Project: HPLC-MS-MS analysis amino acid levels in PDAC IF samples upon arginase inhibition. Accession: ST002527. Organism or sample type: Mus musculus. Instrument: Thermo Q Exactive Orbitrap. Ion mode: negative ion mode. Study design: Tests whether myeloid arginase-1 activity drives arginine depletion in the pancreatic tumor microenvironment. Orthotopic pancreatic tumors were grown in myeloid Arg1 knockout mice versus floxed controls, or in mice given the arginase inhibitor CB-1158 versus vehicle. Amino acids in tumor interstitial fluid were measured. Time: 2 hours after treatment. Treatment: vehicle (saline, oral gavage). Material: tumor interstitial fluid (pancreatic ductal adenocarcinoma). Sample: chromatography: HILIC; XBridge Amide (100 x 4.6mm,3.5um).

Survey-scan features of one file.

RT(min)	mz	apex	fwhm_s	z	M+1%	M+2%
9.21	140.9972	4.3e5	7	-	-	-
9.21	324.9539	7.7e4	6	-	-	-
9.21	396.9270	7.5e4	8	-	-	-
9.23	404.9591	3.8e5	8	-	-	-
9.23	245.0765	2.8e5	21	-	-	-
9.23	296.9525	2.3e5	14	-	-	-
9.23	82.0033	2.2e5	7	-	-	-
9.23	140.8430	2.1e5	7	-	-	-
9.23	112.9857	2.0e5	28	-	-	-
9.23	278.9864	1.7e5	10	-	-	-
9.23	298.9500	1.2e5	10	-	-	-
9.23	394.9294	1.2e5	8	-	-	-
9.23	458.9667	9.2e4	6	-	-	-
9.26	388.9848	7.0e5	17	1	12	-
9.26	157.0118	2.2e5	35	-	-	-
9.26	486.9622	2.1e5	8	-	-	-
9.26	360.9901	1.8e5	13	-	-	-
9.26	351.0082	1.1e5	17	-	-	-
9.26	380.9531	9.8e4	20	-	-	-
9.26	300.0494	4.6e4	10	-	-	-
9.28	141.0056	4.6e5	14	-	-	-
9.28	470.9880	4.4e5	17	-	-	-
9.28	96.9600	3.6e5	8	-	-	-
9.28	378.9562	1.9e5	25	-	-	-
9.28	460.9591	1.4e5	18	-	-	-
9.28	442.9930	1.2e5	62	-	-	-
9.28	240.9984	1.1e5	14	-	-	-
9.28	327.0796	8.3e4	14	-	-	-
9.28	227.2022	7.2e4	14	-	-	-
9.28	80.2513	5.7e4	8	-	-	-
9.30	252.0465	7.3e4	8	-	-	-
9.33	433.0112	1.1e5	13	-	-	-
9.33	195.0877	8.5e4	11	-	-	-
9.35	335.0339	5.3e5	49	-	-	-
9.35	170.0437	5.1e5	53	-	-	-
9.35	198.9755	4.5e5	59	-	-	-
9.35	82.0033	3.2e5	11	-	-	-
9.35	200.9453	1.7e5	10	-	-	-
9.35	155.0325	1.5e5	53	-	-	-
9.35	282.9480	1.4e5	7	-	-	-
9.35	210.0387	1.2e5	18	-	-	-
9.35	276.9920	7.8e4	38	-	-	-
9.38	362.9821	7.5e5	52	1	9	-
9.38	305.0378	5.5e5	49	-	-	-
9.38	417.0372	3.5e5	42	-	-	-
9.38	156.0279	2.5e5	27	-	-	-
9.38	305.0466	2.0e5	21	-	-	-
9.38	141.8000	1.9e5	35	-	-	-
9.38	387.0599	1.6e5	18	-	-	-
9.38	97.0265	1.4e5	18	-	-	-
9.40	212.0904	2.2e5	28	-	-	-
9.40	321.0807	2.1e5	13	-	-	-
9.40	387.0057	2.0e5	11	-	-	-
9.40	140.6679	1.6e5	31	-	-	-
9.42	141.3623	1.9e5	59	-	-	-
9.42	304.8794	1.7e5	11	-	-	-
9.42	140.2387	1.7e5	13	-	-	-
9.42	225.0617	1.5e5	11	-	-	-
9.42	215.0331	1.5e5	10	-	-	-
9.42	141.7973	1.4e5	14	-	-	-
9.42	89.0286	1.1e5	43	-	-	-
9.42	126.9630	7.6e4	8	-	-	-
9.45	305.0089	4.0e5	18	-	-	-
9.45	308.0310	2.1e5	24	-	-	-
9.45	222.8980	1.9e5	55	-	-	-
9.45	304.8278	1.8e5	44	-	-	-
9.45	463.0121	1.4e5	20	-	-	-
9.45	304.9895	1.3e5	11	-	-	-
9.45	102.9567	7.4e4	28	-	-	-
9.45	117.2596	6.9e4	25	-	-	-
9.45	125.0247	5.0e4	11	-	-	-
9.47	387.0526	3.9e5	49	-	-	-
9.47	222.9313	1.8e5	20	-	-	-
9.47	390.0344	1.5e5	28	-	-	-
9.47	254.0344	7.8e4	21	-	-	-
9.47	387.3037	6.1e4	8	-	-	-
9.49	387.0004	4.3e5	46	-	-	-
9.49	140.6719	1.5e5	62	-	-	-
9.49	196.0590	1.3e5	52	-	-	-
9.49	386.7478	1.1e5	20	-	-	-
9.51	121.0141	8.9e4	14	-	-	-
9.54	223.0315	6.6e5	55	-	-	-
9.54	305.0414	6.3e5	51	-	-	-
9.54	140.2398	1.9e5	39	-	-	-
9.54	82.0301	4.8e4	13	-	-	-
9.56	140.9954	7.2e5	11	-	-	-
9.56	282.9758	2.7e5	53	-	-	-
9.56	364.9792	2.6e5	51	-	-	-
9.56	223.1112	2.4e5	21	-	-	-
9.56	76.2577	2.1e5	49	-	-	-
9.56	198.0750	2.0e5	53	-	-	-
9.56	305.1679	1.7e5	7	-	-	-
9.56	141.7981	1.7e5	27	-	-	-
9.56	252.0464	1.4e5	25	-	-	-
9.56	142.0157	1.4e5	7	-	-	-
9.56	115.0595	1.2e5	41	-	-	-
9.56	387.2350	9.8e4	17	-	-	-
9.56	387.3074	9.5e4	48	-	-	-
9.56	195.0877	7.9e4	25	-	-	-
9.56	64.8082	4.0e4	7	-	-	-
